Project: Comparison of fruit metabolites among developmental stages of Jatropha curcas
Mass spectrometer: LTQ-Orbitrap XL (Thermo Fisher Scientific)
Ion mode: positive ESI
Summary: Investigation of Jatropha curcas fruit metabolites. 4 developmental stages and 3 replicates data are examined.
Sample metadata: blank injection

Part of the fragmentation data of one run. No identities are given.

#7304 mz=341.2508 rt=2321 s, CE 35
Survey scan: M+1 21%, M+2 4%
10-100% at m/z 324.283, 323.253.
0-10% at m/z 305.160, 247.231, 161.018, 147.016, 121.120, 109.051.

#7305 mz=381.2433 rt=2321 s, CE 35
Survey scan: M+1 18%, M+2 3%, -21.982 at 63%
10-100% at m/z 363.204, 312.978, 311.921.

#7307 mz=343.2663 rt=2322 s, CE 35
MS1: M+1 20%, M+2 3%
10-100% at m/z 325.282.
0-10% at m/z 326.276, 307.295.

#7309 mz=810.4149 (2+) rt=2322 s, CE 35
10-100% at m/z 1221.425, 1165.521, 1164.427, 1065.425, 801.872, 793.559, 788.596, 787.871, 737.113, 736.316, 723.062, 722.406, 680.479, 679.874, 666.117.
0-10% at m/z 1223.564, 1222.522, 1166.526, 1136.505, 1066.399, 995.375, 994.465, 802.625, 794.340, 792.752, 728.477, 727.711, 682.300, 681.471, 667.116, 626.381, 555.274, 538.230, 456.202, 438.940, 308.186.

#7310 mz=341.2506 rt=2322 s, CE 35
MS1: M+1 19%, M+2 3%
10-100% at m/z 324.229, 323.240.
0-10% at m/z 305.239, 217.106, 161.114, 149.139, 121.164.

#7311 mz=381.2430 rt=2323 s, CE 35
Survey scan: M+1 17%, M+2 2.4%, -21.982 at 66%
10-100% at m/z 363.241, 313.010, 312.064.

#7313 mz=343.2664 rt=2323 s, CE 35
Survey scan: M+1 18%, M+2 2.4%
10-100% at m/z 325.291.
0-10% at m/z 326.257, 307.279.

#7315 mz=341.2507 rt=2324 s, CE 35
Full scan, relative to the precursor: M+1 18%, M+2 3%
10-100% at m/z 324.266, 323.245.
0-10% at m/z 305.284, 247.303, 245.187, 147.153, 135.053, 121.096.

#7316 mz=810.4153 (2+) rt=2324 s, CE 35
10-100% at m/z 1165.544, 1164.522, 801.751, 787.878, 737.515, 736.576, 722.621, 680.069.
0-10% at m/z 1222.590, 1221.532, 1166.461, 1066.437, 1065.393, 994.390, 802.498, 793.645, 788.523, 728.446, 727.637, 723.666, 681.163, 666.964, 666.091, 308.267.

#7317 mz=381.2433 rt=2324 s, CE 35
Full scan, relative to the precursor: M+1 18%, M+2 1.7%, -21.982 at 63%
10-100% at m/z 363.229, 313.052, 311.970.
0-10% at m/z 362.349.

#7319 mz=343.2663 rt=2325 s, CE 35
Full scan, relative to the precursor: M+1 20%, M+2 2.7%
10-100% at m/z 325.240.
0-10% at m/z 326.239, 307.263.

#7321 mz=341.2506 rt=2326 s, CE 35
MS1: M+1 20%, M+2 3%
10-100% at m/z 324.272, 323.189.
0-10% at m/z 305.216, 247.302, 217.173, 175.022, 161.101, 149.162, 147.151, 135.129, 121.137, 109.107.

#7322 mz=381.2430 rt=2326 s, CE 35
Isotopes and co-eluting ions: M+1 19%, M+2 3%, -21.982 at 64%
10-100% at m/z 363.225, 313.072, 311.934.

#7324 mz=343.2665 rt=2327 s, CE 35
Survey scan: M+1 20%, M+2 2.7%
10-100% at m/z 325.229, 324.264.
0-10% at m/z 326.213, 307.211.

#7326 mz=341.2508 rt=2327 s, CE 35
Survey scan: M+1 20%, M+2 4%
10-100% at m/z 324.233, 323.212.
0-10% at m/z 305.243, 247.313, 161.068, 147.066, 121.149.

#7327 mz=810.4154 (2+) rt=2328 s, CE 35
10-100% at m/z 1165.553, 1164.508, 801.956, 788.099, 737.612, 736.634, 680.674, 679.908, 666.095.
0-10% at m/z 1222.519, 1221.533, 1166.544, 1066.416, 1065.411, 994.453, 801.309, 794.195, 793.465, 792.747, 789.021, 728.578, 727.744, 723.208, 722.451, 456.271, 308.235.

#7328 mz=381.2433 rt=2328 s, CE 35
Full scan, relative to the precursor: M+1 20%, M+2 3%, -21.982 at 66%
10-100% at m/z 363.242, 312.941, 312.002.

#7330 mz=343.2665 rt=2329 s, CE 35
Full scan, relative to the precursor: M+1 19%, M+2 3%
10-100% at m/z 325.211, 324.242.
0-10% at m/z 326.309, 307.265.

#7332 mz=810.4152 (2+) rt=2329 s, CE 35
10-100% at m/z 1221.464, 1165.448, 1164.461, 1065.537, 802.104, 788.133, 737.058, 736.372, 722.648, 681.073, 680.408, 679.792, 666.421, 665.786.
0-10% at m/z 1223.493, 1222.503, 1166.492, 1066.523, 995.352, 994.388, 801.370, 794.126, 793.415, 792.801, 789.065, 780.155, 738.018, 728.072, 723.636, 671.435, 667.077, 626.229, 538.233, 456.236, 439.395, 308.146.

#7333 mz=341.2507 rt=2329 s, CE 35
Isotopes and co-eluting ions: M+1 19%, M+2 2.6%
10-100% at m/z 324.294, 323.230.
0-10% at m/z 305.292, 247.297, 217.140, 161.087, 149.128, 146.976, 135.128, 121.138, 109.139.

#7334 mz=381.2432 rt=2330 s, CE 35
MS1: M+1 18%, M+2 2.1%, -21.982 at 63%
10-100% at m/z 363.218, 312.928, 311.917.
0-10% at m/z 362.070.

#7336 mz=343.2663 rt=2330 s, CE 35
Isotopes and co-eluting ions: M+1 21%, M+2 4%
10-100% at m/z 325.204, 324.264.
0-10% at m/z 326.344, 307.199.

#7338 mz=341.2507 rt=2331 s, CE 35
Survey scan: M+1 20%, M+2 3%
10-100% at m/z 324.318, 323.219.
0-10% at m/z 231.163, 161.156, 147.036, 135.103, 109.036.

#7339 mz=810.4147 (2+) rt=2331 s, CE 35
10-100% at m/z 1221.466, 1165.487, 1164.458, 1065.400, 802.137, 793.604, 788.069, 737.049, 736.376, 722.631, 680.466, 679.837, 665.853.
0-10% at m/z 1358.536, 1223.633, 1222.596, 1166.510, 1067.447, 1066.426, 995.471, 994.445, 801.513, 794.401, 792.779, 789.073, 780.448, 727.820, 723.386, 681.392, 671.548, 666.688, 626.329, 538.230, 456.295, 439.199, 308.202.

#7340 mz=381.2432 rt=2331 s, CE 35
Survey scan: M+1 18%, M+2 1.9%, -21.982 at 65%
10-100% at m/z 363.311, 313.102, 312.167.

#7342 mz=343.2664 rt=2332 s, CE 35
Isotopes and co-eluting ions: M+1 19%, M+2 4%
10-100% at m/z 326.257, 325.239.
0-10% at m/z 307.207.

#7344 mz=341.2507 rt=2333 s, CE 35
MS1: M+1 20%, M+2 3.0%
10-100% at m/z 324.241, 323.193.
0-10% at m/z 305.290, 247.191, 161.066, 149.167, 147.046, 135.114, 121.057, 109.044.

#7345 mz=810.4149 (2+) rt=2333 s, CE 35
10-100% at m/z 1164.500, 801.853, 788.103, 737.643, 736.625, 680.650, 679.876.
0-10% at m/z 1223.591, 1222.533, 1221.482, 1166.479, 1165.511, 1066.401, 1065.403, 995.465, 994.415, 793.769, 792.780, 788.959, 728.568, 727.791, 723.050, 722.434, 666.547, 665.885, 308.133.

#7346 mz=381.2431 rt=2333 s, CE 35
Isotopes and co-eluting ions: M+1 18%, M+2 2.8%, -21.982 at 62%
10-100% at m/z 363.171, 313.019, 311.984.

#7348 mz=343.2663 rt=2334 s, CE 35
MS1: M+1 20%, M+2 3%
10-100% at m/z 326.217, 325.201.
0-10% at m/z 307.230.

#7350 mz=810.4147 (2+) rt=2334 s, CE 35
10-100% at m/z 1221.479, 1165.490, 1164.476, 1065.386, 801.911, 793.405, 788.067, 737.114, 736.392, 723.113, 722.367, 680.658, 679.852, 666.131.
0-10% at m/z 1358.497, 1223.691, 1222.569, 1166.485, 1067.453, 1066.451, 995.335, 994.379, 789.095, 780.441, 728.544, 727.738, 667.278, 626.312, 555.260, 538.129, 456.220, 439.119, 308.092.

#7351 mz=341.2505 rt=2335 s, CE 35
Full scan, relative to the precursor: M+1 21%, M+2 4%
10-100% at m/z 324.227, 323.149.
0-10% at m/z 305.311, 247.227, 217.060, 161.141, 149.168, 147.089, 135.180, 121.011, 109.134.

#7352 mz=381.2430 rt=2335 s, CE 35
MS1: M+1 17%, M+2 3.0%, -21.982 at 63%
10-100% at m/z 363.250, 313.042, 311.992.

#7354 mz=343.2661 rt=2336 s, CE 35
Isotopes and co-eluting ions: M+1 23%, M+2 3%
10-100% at m/z 325.265, 324.250.
0-10% at m/z 326.370, 307.332.

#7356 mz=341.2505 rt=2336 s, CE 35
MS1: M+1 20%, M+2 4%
10-100% at m/z 324.318, 323.224.
0-10% at m/z 247.217, 217.152, 161.090, 147.054, 135.162, 121.044.

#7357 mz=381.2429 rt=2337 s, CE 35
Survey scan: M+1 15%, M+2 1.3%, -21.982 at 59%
10-100% at m/z 363.193, 312.970, 311.964.
0-10% at m/z 371.437.

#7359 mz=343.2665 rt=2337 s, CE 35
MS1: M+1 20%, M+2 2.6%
10-100% at m/z 325.281.
0-10% at m/z 326.227, 307.273.

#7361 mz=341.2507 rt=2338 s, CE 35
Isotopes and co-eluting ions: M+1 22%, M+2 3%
10-100% at m/z 324.308, 323.210.
0-10% at m/z 305.243, 247.243, 217.136, 147.089, 135.078, 121.124, 109.096.

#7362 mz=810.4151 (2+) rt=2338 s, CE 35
10-100% at m/z 1165.492, 1164.499, 801.807, 788.077, 737.521, 736.576, 722.591, 680.090, 666.122.
0-10% at m/z 1223.522, 1222.610, 1221.499, 1166.536, 1066.480, 1065.430, 995.308, 994.336, 802.555, 794.050, 793.088, 789.034, 728.549, 727.631, 723.447, 681.024, 667.049, 308.195.

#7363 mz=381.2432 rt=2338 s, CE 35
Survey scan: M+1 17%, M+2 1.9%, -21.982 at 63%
10-100% at m/z 363.202, 312.982, 311.919.
